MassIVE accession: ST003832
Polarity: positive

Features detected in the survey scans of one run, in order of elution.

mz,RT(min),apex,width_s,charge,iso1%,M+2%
175.024,8.50,1.1e5,7,-,-,-
157.013,8.50,1.1e5,7,-,-,-
181.037,8.50,1.1e5,9,-,-,-
144.066,8.50,1.1e5,31,-,-,-
258.044,8.50,1.0e5,7,-,-,-
223.092,8.50,1.0e5,27,-,-,-
194.066,8.50,9.4e4,21,-,-,-
341.011,8.50,9.1e4,7,-,-,-
267.118,8.50,8.7e4,15,-,-,-
336.072,8.50,8.7e4,10,-,-,-
398.092,8.50,8.3e4,15,-,-,-
361.087,8.50,8.1e4,12,-,-,-
263.087,8.50,7.4e4,22,-,-,-
258.060,8.50,7.3e4,27,-,-,-
277.089,8.50,7.1e4,7,-,-,-
200.055,8.50,6.8e4,22,-,-,-
379.134,8.50,6.1e4,13,-,-,-
315.080,8.50,5.8e4,15,-,-,-
142.086,8.50,5.3e4,65,-,-,-
444.056,8.53,4.6e5,10,-,-,-
342.044,8.53,3.9e5,9,-,-,-
265.103,8.53,3.6e5,25,-,-,-
231.097,8.53,3.4e5,16,-,-,-
499.056,8.53,3.4e5,10,-,-,-
179.041,8.53,3.3e5,9,-,-,-
278.086,8.53,3.2e5,29,-,-,-
177.043,8.53,3.1e5,12,-,-,-
448.050,8.53,3.0e5,10,-,-,-
285.046,8.53,2.8e5,10,-,-,-
707.074,8.53,2.7e5,9,-,-,-
497.059,8.53,2.6e5,10,-,-,-
391.052,8.53,2.4e5,9,-,-,-
410.109,8.53,2.4e5,10,-,-,-
501.053,8.53,2.3e5,10,-,-,-
162.076,8.53,2.3e5,25,-,-,-
287.043,8.53,2.3e5,10,-,-,-
393.049,8.53,2.1e5,10,-,-,-
274.092,8.53,2.0e5,21,-,-,-
117.114,8.53,2.0e5,12,-,-,-
283.049,8.53,2.0e5,9,-,-,-
